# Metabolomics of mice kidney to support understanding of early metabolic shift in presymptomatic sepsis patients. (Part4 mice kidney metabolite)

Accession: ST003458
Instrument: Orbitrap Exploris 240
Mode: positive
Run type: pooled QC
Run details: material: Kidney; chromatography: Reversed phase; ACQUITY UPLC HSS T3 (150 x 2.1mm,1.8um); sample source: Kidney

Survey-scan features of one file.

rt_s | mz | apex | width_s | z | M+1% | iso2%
455 | 743.826 | 7.6e5 | 3 | - | - | -
455 | 816.429 | 3.5e5 | 7 | - | - | -
456 | 878.654 | 1.9e6 | 3 | - | - | -
456 | 878.853 | 1.7e6 | 3 | - | - | -
456 | 798.776 | 1.4e6 | 3 | - | - | -
456 | 799.139 | 1.4e6 | 3 | - | - | -
456 | 878.953 | 1.2e6 | 4 | - | - | -
456 | 798.685 | 8.4e5 | 3 | - | - | -
456 | 799.325 | 8.0e5 | 3 | - | - | -
456 | 878.451 | 7.1e5 | 3 | - | - | -
456 | 732.461 | 6.7e5 | 3 | - | - | -
456 | 732.629 | 4.9e5 | 3 | - | - | -
457 | 799.047 | 1.7e6 | 3 | - | - | -
457 | 878.750 | 1.3e6 | 3 | - | - | -
457 | 203.128 | 1.2e6 | 3 | - | - | -
457 | 207.138 | 7.8e5 | 3 | - | - | -
457 | 225.110 | 5.8e5 | 4 | - | - | -
457 | 185.117 | 3.6e5 | 5 | - | - | -
457 | 732.543 | 4.8e5 | 3 | - | - | -
457 | 772.471 | 4.6e5 | 5 | - | - | -
458 | 181.122 | 9.0e5 | 3 | - | - | -
458 | 483.304 | 8.0e5 | 3 | - | - | -
459 | 381.254 | 1.3e6 | 3 | - | - | -
459 | 549.344 | 7.1e5 | 3 | - | - | -
459 | 824.850 | 5.9e5 | 3 | - | - | -
459 | 687.209 | 1.2e6 | 3 | - | - | -
459 | 824.450 | 1.2e6 | 3 | - | - | -
459 | 586.183 | 1.2e6 | 3 | - | - | -
459 | 586.040 | 9.8e5 | 3 | - | - | -
459 | 687.375 | 8.7e5 | 3 | - | - | -
459 | 223.133 | 7.4e5 | 3 | - | - | -
459 | 824.251 | 6.9e5 | 3 | - | - | -
459 | 687.544 | 4.7e5 | 3 | - | - | -
460 | 257.222 | 1.2e6 | 3 | - | - | -
460 | 241.141 | 6.2e5 | 3 | - | - | -
460 | 186.149 | 5.5e5 | 5 | - | - | -
461 | 332.161 | 2.0e6 | 3 | - | - | -
461 | 337.116 | 8.1e5 | 3 | - | - | -
461 | 384.296 | 7.2e5 | 5 | - | - | -
461 | 315.134 | 6.0e5 | 3 | - | - | -
461 | 169.122 | 3.0e5 | 9 | - | - | -
461 | 163.075 | 9.6e5 | 5 | - | - | -
461 | 367.269 | 7.5e5 | 4 | - | - | -
461 | 245.175 | 2.4e5 | 3 | - | - | -
463 | 259.238 | 1.6e6 | 3 | - | - | -
463 | 257.211 | 2.4e5 | 3 | - | - | -
463 | 217.122 | 1.7e6 | 3 | - | - | -
463 | 233.117 | 4.8e5 | 3 | - | - | -
463 | 281.173 | 3.4e5 | 3 | - | - | -
464 | 378.213 | 1.4e6 | 3 | - | - | -
464 | 339.054 | 1.3e6 | 5 | - | - | -
464 | 495.224 | 9.0e5 | 3 | - | - | -
465 | 810.326 | 1.1e6 | 2 | - | - | -
465 | 113.060 | 9.5e5 | 4 | - | - | -
465 | 811.053 | 8.2e5 | 3 | - | - | -
465 | 304.176 | 7.0e5 | 3 | - | - | -
465 | 199.180 | 3.7e5 | 8 | - | - | -
465 | 797.914 | 3.2e5 | 5 | - | - | -
465 | 266.152 | 2.1e6 | 3 | 1 | 18 | -
465 | 810.416 | 2.1e6 | 3 | - | - | -
465 | 810.690 | 2.0e6 | 3 | - | - | -
465 | 891.358 | 2.0e6 | 3 | - | - | -
465 | 891.459 | 2.0e6 | 3 | - | - | -
465 | 810.506 | 1.9e6 | 3 | - | - | -
465 | 298.178 | 1.9e6 | 3 | - | - | -
465 | 810.782 | 1.5e6 | 3 | - | - | -
465 | 891.257 | 1.5e6 | 3 | 2 | 112 | -
465 | 149.023 | 1.3e6 | 3 | - | - | -
465 | 243.195 | 1.3e6 | 3 | - | - | -
465 | 810.872 | 1.2e6 | 3 | - | - | -
465 | 242.212 | 8.3e5 | 3 | - | - | -
465 | 249.148 | 8.0e5 | 7 | - | - | -
465 | 810.964 | 7.9e5 | 5 | - | - | -
465 | 227.212 | 6.8e5 | 3 | - | - | -
465 | 246.222 | 3.5e5 | 3 | - | - | -
466 | 95.085 | 7.0e5 | 5 | - | - | -
466 | 235.133 | 5.5e5 | 7 | - | - | -
466 | 226.951 | 3.5e5 | 47 | - | - | -
466 | 236.907 | 3.3e5 | 70 | - | - | -
467 | 109.101 | 1.8e6 | 3 | - | - | -
467 | 241.177 | 7.2e5 | 3 | - | - | -
467 | 255.158 | 5.3e5 | 7 | - | - | -
467 | 617.356 | 4.8e5 | 3 | - | - | -
467 | 195.138 | 3.2e5 | 11 | - | - | -
468 | 217.143 | 3.5e5 | 3 | - | - | -
469 | 175.112 | 8.0e5 | 3 | - | - | -
469 | 346.222 | 7.0e5 | 3 | - | - | -
469 | 219.138 | 3.7e5 | 4 | - | - | -
469 | 859.686 | 2.7e5 | 4 | - | - | -
469 | 237.079 | 1.8e6 | 3 | - | - | -
469 | 264.055 | 1.7e6 | 3 | - | - | -
469 | 265.053 | 1.3e6 | 3 | - | - | -
469 | 279.030 | 8.0e5 | 2 | - | - | -
469 | 239.059 | 7.3e5 | 3 | - | - | -
469 | 215.164 | 3.7e5 | 6 | - | - | -
470 | 448.218 | 1.7e6 | 3 | - | - | -
470 | 90.977 | 4.5e5 | 75 | - | - | -
470 | 240.196 | 4.4e5 | 4 | - | - | -
470 | 183.138 | 3.5e5 | 5 | - | - | -
471 | 265.104 | 9.7e5 | 3 | - | - | -
